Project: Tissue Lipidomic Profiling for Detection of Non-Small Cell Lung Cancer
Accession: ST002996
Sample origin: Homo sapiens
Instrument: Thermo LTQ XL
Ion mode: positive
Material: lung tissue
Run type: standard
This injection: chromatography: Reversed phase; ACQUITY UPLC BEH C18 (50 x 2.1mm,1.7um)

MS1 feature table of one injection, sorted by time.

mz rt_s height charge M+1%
322.3187 1023 1.8e5 - -
174.1278 1023 1.8e5 - -
810.7524 1023 1.4e5 - -
199.1693 1023 1.3e5 - -
142.1227 1024 1.9e5 - -
380.3371 1024 1.4e5 - -
433.2418 1024 1.3e5 - -
680.4248 1025 2.9e5 - -
981.8821 1025 2.3e5 - -
928.8176 1025 2.2e5 - -
374.3029 1025 2.1e5 - -
214.1801 1025 1.7e5 - -
350.3266 1025 1.6e5 - -
414.2696 1025 1.4e5 - -
155.1178 1025 1.2e5 - -
570.4576 1026 2.2e5 - -
279.2319 1026 1.9e5 - -
231.2511 1026 1.8e5 - -
143.0815 1026 1.7e5 - -
123.0801 1028 2.3e5 - -
173.1173 1028 1.9e5 - -
878.8144 1028 1.8e5 - -
155.0702 1028 1.4e5 - -
441.2977 1029 2.1e5 - -
759.2220 1029 1.9e5 - -
448.3033 1029 1.4e5 - -
334.2354 1029 1.3e5 - -
364.9142 1030 2.4e5 - -
146.0924 1030 1.5e5 - -
104.1074 1030 1.3e5 - -
797.7410 1030 1.1e5 - -
433.3313 1030 1.1e5 - -
708.2247 1031 2.1e5 - -
183.1016 1031 1.5e5 - -
995.8968 1032 2.3e5 - -
1016.9574 1032 2.0e5 - -
445.2878 1032 1.8e5 - -
327.0781 1032 1.5e5 - -
136.0758 1032 1.4e5 - -
476.3067 1032 1.4e5 - -
337.3296 1033 2.2e5 - -
441.0352 1033 1.9e5 - -
406.2937 1033 1.9e5 - -
206.0458 1033 1.9e5 - -
409.3385 1033 1.5e5 - -
363.3298 1033 1.2e5 - -
124.0869 1034 2.1e5 - -
158.0965 1034 1.6e5 - -
1028.5552 1036 2.5e5 - -
162.1488 1036 1.9e5 - -
449.1175 1036 1.7e5 - -
205.0582 1037 3.4e5 - -
121.1602 1037 2.4e5 - -
144.0656 1037 2.0e5 - -
364.9203 1037 2.0e5 - -
155.1066 1037 1.8e5 - -
365.0685 1037 1.7e5 - -
624.2360 1037 1.6e5 - -
460.2940 1037 1.5e5 - -
132.1384 1037 1.5e5 - -
111.0557 1037 1.5e5 - -
163.1230 1037 1.4e5 - -
365.2965 1038 2.6e5 - -
983.8974 1038 1.7e5 - -
1068.7738 1038 1.6e5 - -
199.1693 1038 1.4e5 - -
1004.9577 1039 2.2e5 - -
435.3640 1039 2.0e5 - -
881.7554 1040 1.7e5 - -
502.3164 1040 1.6e5 - -
851.7885 1040 1.6e5 - -
296.0241 1040 1.5e5 - -
246.1013 1040 1.3e5 - -
205.0582 1041 3.8e5 - -
256.2271 1041 2.0e5 - -
878.8157 1041 1.9e5 - -
482.3071 1041 1.8e5 - -
441.2978 1041 1.7e5 - -
362.1547 1041 1.6e5 - -
887.7941 1041 1.6e5 - -
141.1022 1041 1.5e5 - -
363.0897 1041 1.4e5 - -
666.4639 1041 1.4e5 - -
658.9132 1043 2.3e5 - -
847.7013 1043 2.1e5 - -
204.9881 1043 1.9e5 - -
100.0762 1043 1.9e5 - -
263.1101 1043 1.8e5 - -
471.4158 1043 1.8e5 - -
808.7378 1043 1.6e5 - -
156.1383 1043 1.6e5 - -
425.3042 1043 1.5e5 - -
580.5384 1043 1.5e5 - -
822.7533 1044 2.3e5 - -
685.2033 1044 2.3e5 - -
790.6724 1044 2.1e5 - -
283.1750 1044 2.0e5 - -
1018.9730 1044 1.9e5 - -
291.2724 1044 1.7e5 - -
839.1116 1044 1.6e5 - -
